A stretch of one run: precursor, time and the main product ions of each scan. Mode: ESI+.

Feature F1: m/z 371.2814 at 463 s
[369.2396,100] [170.9750,59] [276.1341,55] [198.9429,53] [331.0985,51] [175.1454,47] [313.9274,47] [291.1577,46] [332.7083,46] [118.0173,44] [250.9295,44] [329.1821,44] [369.1588,44] [242.2485,43] [259.1608,43] [287.2258,41] [335.6915,41] [325.2096,40] [202.0340,39] [222.2368,39] [121.9650,38] [261.1252,38]

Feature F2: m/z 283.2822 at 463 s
[237.2144,100] [237.1861,69] [219.2060,52] [149.1306,38] [169.1221,37] [195.0993,35] [106.9215,33] [137.1254,33] [220.0704,32] [254.1363,31] [153.9973,30] [238.2232,29] [185.1557,27]

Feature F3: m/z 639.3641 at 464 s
[595.3209,100] [566.2845,91] [567.2888,68] [465.2259,62] [579.2924,43] [596.3253,38] [421.2383,29] [597.3341,28] [580.2930,25] [593.3064,24] [637.2607,22] [568.2825,20] [422.2375,20] [466.2290,19] [385.1634,19] [493.2585,18] [565.2753,17] [611.2892,16] [263.1241,16] [522.2989,16] [479.2498,15] [478.2323,14]

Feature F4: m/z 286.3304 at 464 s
[284.2883,100] [284.3222,92] [240.1343,77] [211.1176,60] [245.1406,58] [268.3045,52] [160.9391,48] [198.9848,48] [240.2422,48] [247.0512,47]

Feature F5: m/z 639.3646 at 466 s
[566.2870,100] [595.3251,87] [465.2266,62] [567.2914,47] [596.3294,43] [593.3101,32] [522.2965,24] [568.2964,18] [421.2352,18] [466.2297,17] [594.3125,17] [521.2861,16] [565.2806,15] [494.2653,12] [579.2916,12] [422.2391,11] [552.2712,11] [458.2037,11] [562.2991,10] [538.2515,10] [611.2890,10] [493.2568,10]

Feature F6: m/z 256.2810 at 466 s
[143.0869,100] [154.1330,68] [78.9052,61] [102.0840,61] [214.0190,57] [101.0531,53] [222.1239,51] [72.8937,50] [96.8800,49] [128.9546,49] [170.0705,49]

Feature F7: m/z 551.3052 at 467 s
[533.2500,100] [524.2733,68] [523.2630,65] [463.2107,60] [534.2535,58] [461.2287,58] [478.2313,53] [449.1907,43] [449.2244,41] [476.2534,39] [288.9179,34] [450.2327,32] [505.2558,32] [186.0937,31] [199.1225,31] [536.2386,31] [435.2208,30] [436.1752,30] [549.4853,29] [269.2363,28] [323.0367,28] [184.0740,27]

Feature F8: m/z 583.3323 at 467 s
[555.2518,100] [555.2919,86] [581.3122,75] [496.2516,63] [510.2541,57] [423.2207,55] [494.2614,52] [395.1794,50] [553.2762,49] [424.2118,47] [482.2190,41] [536.2274,39] [495.2379,37] [195.0519,36] [210.1530,35] [554.2513,35] [213.0217,34] [556.2451,34] [428.1370,34] [151.1483,33] [509.2570,33] [324.3185,31]

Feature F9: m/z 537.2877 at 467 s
[509.2597,100] [535.2299,38] [481.2678,36] [449.1966,33] [407.2204,31] [409.2365,30] [463.2155,30] [437.2306,29] [435.1789,28] [535.3260,25] [282.2457,25] [491.2311,22] [477.2421,21] [495.2229,20] [205.0007,19] [256.1961,19] [367.8650,19] [420.2388,19] [519.2531,19] [507.2112,18] [253.2011,17] [435.2057,16]

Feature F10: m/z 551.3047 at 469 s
[533.2555,100] [463.2144,68] [449.2263,62] [446.2129,59] [523.2678,56] [460.2303,43] [478.2303,38] [477.2553,37] [494.2190,36] [461.2309,36] [451.2370,35] [495.2720,35] [436.2245,33] [444.2002,32] [496.2924,30] [400.1938,29] [358.1586,27] [360.7999,27] [474.2341,27] [548.4440,26] [158.9635,26] [147.9215,25]

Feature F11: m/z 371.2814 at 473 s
[369.2372,100] [293.2009,47] [92.9293,42] [139.0594,39] [135.1194,36] [307.1418,34] [242.1340,32] [235.0945,32] [133.1005,31] [132.0945,30] [143.0871,30] [331.0822,30] [299.2000,29] [119.0139,28] [227.1440,28] [293.1688,28] [351.2326,28] [369.1642,28] [177.0866,28] [298.2541,28] [340.1732,28] [161.0985,27]

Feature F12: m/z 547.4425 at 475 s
[293.1776,100] [311.1873,69] [294.1805,14] [329.1982,14] [312.1913,10] [545.3697,6] [295.1819,5] [521.2559,5] [313.1979,4] [522.2571,4] [476.2112,3] [531.2396,3] [62.0391,3] [475.2002,3] [299.2001,3] [440.2709,3] [147.0805,3] [263.1811,3] [173.0449,3] [412.2732,2] [457.2385,2] [243.1385,2]

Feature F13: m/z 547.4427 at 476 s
[293.1772,100] [311.1882,65] [312.1918,22] [329.1981,22] [294.1808,20] [295.1816,10] [313.1960,7] [476.2166,6] [521.2545,6] [334.2163,5] [330.1990,4] [195.0714,4] [92.1138,4] [452.2177,4] [545.3257,4] [183.0656,4] [159.1166,4] [405.2117,4] [267.8861,3] [524.2761,3] [177.1606,3] [448.2342,3]

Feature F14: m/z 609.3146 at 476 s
[535.2315,100] [537.2476,97] [536.2369,84] [538.2463,47] [509.2501,45] [462.2094,35] [581.2812,31] [582.2726,29] [510.2691,26] [580.2769,24] [508.2300,24] [435.2253,21] [507.2318,19] [463.2103,19] [464.2063,19] [569.3779,18] [433.1637,18] [449.1948,16] [553.2125,16] [466.1922,15] [480.2067,15] [533.2131,15]

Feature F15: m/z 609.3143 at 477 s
[535.2296,100] [536.2344,46] [537.2429,44] [538.2552,21] [521.2109,18] [582.2698,18] [509.2639,17] [355.1948,17] [508.2390,16] [491.2380,16] [461.2252,15] [462.1981,15] [521.3455,15] [449.1889,14] [509.2245,14] [507.2410,14] [465.2128,13] [356.2120,13] [607.2924,13] [374.2282,13] [337.0234,12] [357.1422,11]

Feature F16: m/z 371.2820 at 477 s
[369.2353,100] [293.1795,29] [95.0844,27] [311.1911,27] [201.1268,24] [308.2200,19] [241.1438,18] [109.0681,17] [105.0754,17] [145.1055,16] [209.0868,15] [117.0420,15] [189.1220,14] [169.0754,13] [331.0765,13] [147.0779,13] [243.0481,13] [300.2125,13] [153.0158,12] [217.1836,12] [250.1481,12] [157.0971,12]

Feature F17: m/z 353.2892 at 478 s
[313.1378,100] [351.1815,81] [351.2471,81] [311.1881,79] [185.0100,76] [311.1597,73] [144.9937,64] [312.1947,58] [129.0676,57] [209.1501,56] [126.9937,55] [273.2610,55] [187.0015,54] [92.0564,52] [184.0010,52] [312.2334,52] [329.1818,52] [197.0833,49] [309.1456,49] [350.2668,49] [172.9955,48] [310.1551,48]

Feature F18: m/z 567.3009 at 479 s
[523.2698,100] [539.2640,66] [549.2473,65] [538.2548,60] [450.2452,57] [521.2452,52] [435.2149,50] [523.2285,41] [524.2748,38] [421.1989,36] [550.2587,33] [449.2199,32] [477.2540,28] [465.2248,27] [495.2689,26] [540.2670,26] [451.2140,23] [418.2380,22] [313.1731,22] [451.2425,21] [466.2373,21] [494.2639,21]

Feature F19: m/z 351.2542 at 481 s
[223.1305,100] [309.1435,89] [193.1056,72] [314.7846,69] [284.2115,66] [299.1859,66] [108.0687,62] [189.1658,61] [349.1893,60] [227.1497,57] [174.9873,56] [219.2091,55] [259.0997,55] [314.1882,55] [349.1403,55] [235.1275,54] [308.1502,54] [304.8925,52] [313.2896,52] [333.1511,51] [349.2700,51] [237.2166,50]

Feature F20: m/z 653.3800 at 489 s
[609.3450,100] [566.2903,94] [349.2139,78] [350.2177,51] [567.2871,43] [466.2343,36] [565.2825,32] [610.3466,27] [563.3095,22] [607.3193,22] [625.3184,20] [581.2602,19] [480.2092,18] [581.3058,18] [221.1137,17] [422.2510,17] [579.2621,17] [567.3723,17] [435.2539,16] [506.3062,16] [561.3124,16] [263.1355,16]

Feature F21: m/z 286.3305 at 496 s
[243.2288,100] [225.2217,54] [268.3293,46] [244.2313,35] [284.2942,29] [220.9318,26] [250.1294,26] [217.1163,24] [268.3000,24] [152.8830,24] [244.2651,24] [109.1014,23] [216.9169,23] [251.1502,22] [284.3367,22] [95.0786,21] [184.0929,21] [167.0863,21] [220.8416,21] [231.0354,20] [261.2367,20] [103.0717,20]

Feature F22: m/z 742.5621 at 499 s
[566.4733,100] [567.4784,70] [573.4863,42] [575.5055,26] [239.2379,20] [258.9589,20] [313.2683,19] [608.4948,19] [390.2381,19] [449.2687,18] [432.2896,17] [548.4791,17] [715.5026,17] [128.9705,16] [568.4775,16] [724.4844,16] [265.9614,16] [302.0983,16] [344.6693,16] [549.4763,15] [665.1016,15] [203.1075,15]

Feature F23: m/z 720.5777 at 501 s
[508.4704,100] [544.4920,97] [526.4808,66] [545.4951,37] [527.4783,33] [509.4724,24] [236.2333,24] [703.5212,24] [254.2458,23] [272.2592,20] [702.5165,20] [528.4827,14] [447.9026,13] [546.5052,13] [255.2545,10] [510.4724,10] [718.4805,10] [396.7751,9] [716.4019,9] [255.2222,9] [717.4782,9] [87.9709,8]

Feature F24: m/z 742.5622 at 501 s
[567.4797,100] [573.4741,73] [566.4747,64] [195.0011,46] [113.0738,32] [210.1413,32] [362.9498,32] [396.1886,29] [484.3871,27] [625.8802,27] [568.5149,26] [690.4348,25] [699.0898,25] [174.0119,24] [226.9503,24] [217.1601,23] [324.2358,23] [562.4669,23] [724.4836,23] [739.4932,23] [653.3845,23] [672.2591,23]

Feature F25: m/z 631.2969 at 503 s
[537.2160,100] [497.2480,67] [613.2447,65] [606.7368,56] [149.0952,52] [311.2567,49] [620.3715,47] [158.9583,45] [275.2253,44] [570.2333,44] [147.1141,43] [264.1243,43] [296.0754,43] [286.1003,42] [327.2243,42] [498.9001,42] [572.4700,42] [296.1541,41] [512.2479,41] [533.8383,40] [629.3728,40] [433.1133,39]

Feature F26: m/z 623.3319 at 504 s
[531.2328,100] [551.2643,90] [559.2361,84] [550.2532,70] [503.2444,49] [605.2753,39] [532.2391,35] [515.2398,34] [477.2257,33] [560.2380,32] [533.2496,31] [552.2643,29] [606.2745,26] [504.2454,26] [476.2164,24] [485.2318,24] [459.2181,24] [549.2517,22] [486.2229,21] [489.2247,20] [500.2174,18] [521.2562,18]

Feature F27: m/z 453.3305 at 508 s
[421.2702,100] [422.2727,35] [423.2801,18] [413.1817,16] [389.2355,13] [383.2208,12] [138.0565,12] [371.0316,11] [417.3344,11] [451.2398,11] [255.0693,11] [450.2934,10] [180.0593,10] [378.3777,10] [413.3557,10] [210.1238,10] [322.8609,10] [339.2736,10] [133.0864,10] [196.8596,9] [200.1175,9] [255.1838,9]

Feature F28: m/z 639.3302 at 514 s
[538.2501,100] [565.2441,78] [493.2580,60] [465.2275,58] [466.2324,56] [521.2554,53] [549.2546,53] [503.2453,45] [523.2348,38] [493.2188,38] [494.2673,37] [492.2188,36] [596.2911,34] [537.2434,32] [495.2571,31] [420.2344,30] [453.2209,30] [637.4489,30] [467.2350,28] [539.2657,28] [619.7763,28] [509.2180,27]

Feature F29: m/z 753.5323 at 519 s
[580.4873,100] [749.5083,19] [750.5004,16] [679.4043,15] [226.9486,15] [465.2383,15] [581.4899,15] [659.8760,14] [661.5385,14] [641.3890,13] [751.3118,12] [593.2871,11] [369.2361,11] [391.1620,11] [559.4313,11] [736.4940,11] [173.1309,11] [241.1282,11] [217.1190,10] [676.3156,10] [683.3047,10] [502.2899,10]

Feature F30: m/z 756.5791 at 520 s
[580.4891,100] [581.4949,49] [753.4719,26] [754.5608,20] [385.8117,16] [398.9183,16] [459.8497,16] [562.2448,16] [735.8405,16] [165.1316,15] [408.9292,15] [288.9243,14] [338.1457,14] [194.9989,14] [412.2480,14] [497.3095,14] [594.2617,14] [753.6427,13] [339.1674,13] [540.2527,13] [559.9915,13] [752.8452,13]

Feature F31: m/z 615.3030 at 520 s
[539.2385,100] [540.2428,36] [510.2037,17] [583.2290,7] [584.2179,7] [524.2172,6] [541.2523,6] [343.6646,5] [610.5509,5] [511.2078,5] [599.1888,5] [495.1815,5] [495.6998,5] [525.2009,5] [613.3489,5] [186.9929,4] [530.9952,4] [167.1066,4] [585.2580,4] [479.1278,4] [523.2143,4] [593.2724,4]

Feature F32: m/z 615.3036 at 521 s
[539.2380,100] [540.2429,33] [510.2020,9] [541.2464,9] [511.2051,6] [525.2184,6] [524.2128,5] [593.2833,5] [538.2278,4] [583.2316,4] [584.2322,4] [249.2199,4] [512.2144,3] [283.2656,3] [594.2917,3] [525.8297,3] [549.1556,3] [572.2114,3] [226.9546,3] [358.0257,3] [341.1526,3] [495.5662,3]

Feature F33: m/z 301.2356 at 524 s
[299.3126,100] [299.1952,49] [212.1510,47] [164.9476,43] [298.3191,43] [245.2214,42] [255.1330,42] [158.0388,40] [151.1530,38] [240.9922,36] [172.8822,35] [202.8889,33] [214.9165,32] [273.1391,31] [258.2795,26]

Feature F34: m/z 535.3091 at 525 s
[533.2482,100] [476.2549,78] [507.2241,72] [475.2501,51] [507.2812,47] [478.2595,46] [462.2404,44] [520.2569,43] [433.2375,41] [509.2761,40] [498.2641,38] [508.2769,36] [177.1101,34] [275.1920,34] [435.9129,34] [459.0222,33] [133.9810,32] [477.2000,32] [111.1143,32] [294.2664,32] [475.1894,32] [502.2390,32]

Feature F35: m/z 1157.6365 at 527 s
[535.2673,100] [536.2723,28] [537.2803,11] [623.2859,8] [623.4529,5] [651.1329,5] [1022.0007,4] [624.3034,4] [539.4807,4] [421.2304,4] [466.5313,4] [534.2426,4] [733.2087,4] [339.1346,4] [364.8099,4] [649.4227,4] [883.5538,4] [680.4572,3] [1118.5006,3] [430.1526,3] [431.9210,3] [625.3127,3]

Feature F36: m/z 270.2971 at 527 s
[268.1400,100] [223.2107,61] [236.1235,55] [181.1560,54] [238.1315,54] [197.1083,50] [184.0253,49] [217.1220,49] [223.1571,48] [233.1149,48] [268.1172,47] [236.7815,46] [227.8670,45] [234.1613,45] [251.2267,45] [233.2152,44] [139.1085,43] [163.1481,43] [231.0228,43] [121.1049,42] [162.9677,40] [259.1348,40]

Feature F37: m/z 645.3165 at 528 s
[537.2214,100] [538.2266,46] [555.2344,34] [572.2285,33] [581.2147,27] [607.4210,27] [301.2102,25] [556.2375,24] [184.0656,24] [582.2184,23] [601.2808,22] [567.2902,21] [583.2113,20] [309.1761,19] [194.0828,18] [602.4059,18] [302.2050,17] [498.2284,17] [540.2275,16] [143.9934,16] [506.2562,16] [607.4714,16]

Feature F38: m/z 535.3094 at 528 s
[533.2559,100] [476.2534,39] [500.2125,38] [516.2403,28] [515.2443,26] [463.2791,22] [508.2801,21] [477.2508,21] [520.2489,20] [447.2112,17] [462.2282,16] [507.2683,16] [279.2320,15] [493.2481,15] [476.1962,14] [487.2510,14] [533.3845,13] [405.2792,13] [478.2743,13] [506.2355,13] [413.3234,12] [532.3901,12]

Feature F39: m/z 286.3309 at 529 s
[243.2464,100] [143.0462,64] [118.0387,55] [215.0623,54] [257.2416,52] [284.2904,47] [268.3066,42] [238.1951,41] [208.1409,38] [243.8831,38] [270.2688,38]

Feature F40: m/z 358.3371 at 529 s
[105.0684,100] [106.0711,91] [122.0952,55] [285.2199,50] [261.2629,47] [326.1955,44] [324.7948,42] [103.0513,41] [313.2090,41] [123.0993,38] [335.1988,38] [181.1559,37] [143.0796,36] [282.1684,36] [219.2024,35] [302.2154,35] [321.2966,35] [343.3141,35] [167.1503,34] [315.1021,34] [132.0919,34] [220.9326,34]

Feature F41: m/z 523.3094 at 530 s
[435.2173,100] [421.2012,64] [436.2176,56] [450.2386,53] [495.2720,51] [449.2314,37] [496.2776,36] [451.2459,29] [480.2445,28] [437.2206,22] [407.2178,21] [422.1987,20] [330.1939,19] [478.2655,19] [452.2372,19] [239.1503,18] [448.2214,17] [421.2348,17] [303.1706,15] [211.1142,15] [328.1781,15] [479.2419,15]

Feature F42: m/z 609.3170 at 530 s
[607.2836,100] [550.2563,91] [551.2559,53] [607.4160,32] [477.2293,31] [603.4162,26] [584.4053,25] [329.1712,24] [463.2483,23] [592.2759,23] [521.2630,22] [531.2404,21] [559.2393,20] [233.1175,20] [553.2625,19] [325.1783,19] [435.2318,18] [460.2498,18] [320.2911,18] [602.4185,18] [463.2147,17] [515.2472,17]

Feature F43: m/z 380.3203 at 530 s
[295.1921,100] [313.2068,97] [296.1939,42] [301.2125,33] [331.2144,32] [362.3275,28] [369.7979,28] [378.2650,26] [322.8605,25] [341.2445,23] [378.2225,23] [356.2618,22] [199.1472,22] [264.2045,21] [265.1823,21] [303.1671,20] [225.1022,20] [320.1415,20] [302.2192,19] [305.1559,19] [332.2187,18] [360.1979,18]

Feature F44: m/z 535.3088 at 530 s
[533.2559,100] [515.2381,70] [476.2498,48] [279.2290,47] [520.2431,47] [383.2667,42] [500.2108,40] [516.2383,39] [463.2867,34] [140.0039,29] [522.3171,29] [257.2413,29] [518.2385,28] [296.1944,27] [326.3384,27] [413.8430,27] [449.3432,26] [459.2346,26] [192.9531,25] [441.1841,25] [313.2037,24] [413.0942,24]

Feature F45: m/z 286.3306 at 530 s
[284.2941,100] [162.1402,39] [153.1337,38] [235.1669,33] [182.1131,31] [111.1141,28] [207.0711,28] [268.3020,28]

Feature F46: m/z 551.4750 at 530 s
[313.2037,100] [295.1922,46] [257.2443,44] [413.3406,41] [404.3401,36] [549.2830,35] [508.2778,33] [463.2108,31] [522.2256,28] [549.2394,27] [285.7293,26] [413.8466,25] [373.2232,24] [503.2489,24] [276.7255,23] [507.2747,22] [536.2379,22] [331.2141,22] [238.9817,21] [294.0475,21] [379.2914,21] [276.2292,20]

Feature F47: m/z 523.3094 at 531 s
[435.2194,100] [450.2369,86] [496.2755,52] [421.2143,48] [521.5942,46] [495.2778,45] [436.2207,39] [494.2583,34] [494.2891,34] [393.3133,33] [422.2105,33] [448.2195,33] [451.2415,29] [149.1288,28] [136.9316,27] [257.2668,27] [361.2373,27] [384.1750,26] [392.7703,26] [521.3015,26] [422.2440,25] [493.2121,25]

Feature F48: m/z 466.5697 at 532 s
[242.2872,100] [237.1087,55] [346.1366,55] [142.9366,54] [238.8217,54] [195.0958,53] [463.2759,52] [159.1186,49] [447.2701,47] [281.2494,46] [295.1965,46] [262.9218,45] [243.2895,40] [365.3072,40] [443.1885,40]

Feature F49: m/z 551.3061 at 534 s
[549.2487,100] [503.2409,23] [477.2204,15] [406.2173,15] [464.2168,14] [549.4396,14] [549.4911,12] [467.3568,12] [448.2201,11] [482.7808,11] [418.7790,11] [522.2413,11] [447.7423,11] [450.1838,10] [338.8377,10] [392.1346,10] [529.0023,10] [534.2837,9] [461.2633,9] [492.2984,9] [70.8875,9] [413.3315,9]

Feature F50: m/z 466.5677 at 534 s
[322.9004,100] [351.7617,94] [420.1771,85] [420.2097,79] [430.2927,77] [464.3158,77] [368.4220,72] [463.2657,72] [463.7756,72] [160.0919,70] [394.2142,70] [423.2094,68] [389.1768,66] [242.2868,57]

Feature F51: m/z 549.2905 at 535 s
[476.2206,100] [521.2509,58] [477.2237,50] [503.2429,45] [421.2323,32] [461.1969,30] [522.2562,28] [504.2462,27] [505.2505,26] [488.2146,26] [489.2241,24] [447.1833,19] [478.2716,17] [449.2341,17] [448.2202,16] [341.2303,16] [475.2465,16] [494.2608,16] [493.2696,16] [503.2950,16] [406.2211,15] [463.2067,14]

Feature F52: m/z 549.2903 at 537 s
[521.2607,100] [476.2180,87] [503.2412,83] [477.2269,55] [461.1935,49] [522.2539,37] [489.2228,22] [490.2362,19] [518.3318,19] [433.2366,19] [493.2556,19] [504.2477,19] [531.2333,19] [219.1026,18] [462.1955,18] [398.2783,17] [461.1390,16] [447.1895,16] [283.2959,16] [235.1335,15] [228.0860,15] [432.1562,15]

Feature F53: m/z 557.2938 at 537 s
[339.1269,100] [288.9207,86] [352.1198,86] [418.6809,77] [232.9050,75] [539.2468,75] [395.2261,73] [371.2116,72] [513.2548,72] [457.2328,67] [386.2610,64] [212.1652,63] [253.0740,63] [555.2271,63] [555.3947,63] [345.1823,61] [538.2281,59] [191.1083,58] [222.9280,58] [262.1320,58] [532.2704,56] [205.1171,55]

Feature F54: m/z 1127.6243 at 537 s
[535.2685,100] [593.2754,61] [536.2728,59] [594.2787,16] [537.2720,16] [571.2336,7] [595.2773,7] [533.2518,6] [534.2618,6] [538.2723,5] [507.2998,5] [535.4608,4] [449.1706,4] [729.4029,3] [165.9098,3] [691.1870,3] [989.1033,3] [377.2442,3] [532.5183,3] [533.6119,3] [474.8680,3] [596.2738,3]

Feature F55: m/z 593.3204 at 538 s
[533.2521,100] [567.2940,48] [421.2414,37] [522.2963,34] [523.3026,34] [534.2562,33] [493.2584,30] [422.2427,28] [460.2254,27] [568.2895,21] [566.2834,21] [492.2503,19] [435.2540,19] [494.2596,18] [480.2434,18] [505.2277,18] [461.2347,18] [507.2742,17] [479.2439,17] [476.2503,15] [565.2772,15] [536.3146,14]

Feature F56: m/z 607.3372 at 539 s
[533.2545,100] [535.2690,68] [534.2576,58] [536.2747,28] [460.2234,20] [578.2579,14] [519.2347,13] [447.2132,12] [537.2769,11] [579.3011,11] [461.2295,10] [459.2112,10] [462.2411,9] [507.2712,8] [520.2435,8] [550.2594,7] [506.2263,7] [489.2560,6] [449.2190,6] [561.2426,6] [463.2435,5] [432.1756,5]

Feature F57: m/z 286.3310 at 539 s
[284.2942,100] [220.9329,6] [150.1271,6] [107.0840,5] [111.0805,5] [254.2944,5] [122.0989,5] [102.0839,5] [168.1450,5] [116.0772,5] [245.0873,5] [215.8656,4] [249.2485,4] [182.1564,4] [247.2011,4] [266.2465,4] [223.1035,4]

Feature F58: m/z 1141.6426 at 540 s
[535.2687,100] [607.2903,75] [536.2726,39] [608.2943,30] [609.2919,11] [537.2756,9] [534.2597,3] [533.2548,3] [538.2794,3]

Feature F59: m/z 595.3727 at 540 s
[593.2771,100] [533.2495,43] [421.2366,21] [534.2557,18] [434.2549,17] [493.2510,16] [567.2935,13] [479.2367,13] [566.2927,12] [465.2260,11] [523.3187,11] [522.2918,11] [461.2265,10] [473.2300,10] [339.2823,8] [435.2490,8] [535.2592,8] [476.2497,7] [313.2756,7] [444.8620,7] [181.1959,7] [450.2044,6]

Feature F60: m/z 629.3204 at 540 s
[539.2399,100] [540.2441,41] [541.2477,7] [511.1952,6] [327.2269,6] [510.2005,5] [542.2600,4] [524.2225,4] [583.2291,4] [525.2147,3] [524.4116,3] [538.2249,3] [350.7543,3] [481.3078,3] [571.2076,3] [537.2217,2] [305.1281,2] [469.3547,2] [375.1597,2] [399.2081,2] [584.2487,2] [511.0718,2]

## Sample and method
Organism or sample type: Cyanobacteria
Acquired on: maXis
Preparation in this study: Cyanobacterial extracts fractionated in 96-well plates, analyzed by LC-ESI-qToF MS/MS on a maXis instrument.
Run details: method: LC-ESI-qToF MS/MS, maXis
Project: Cyanobacteria
MassIVE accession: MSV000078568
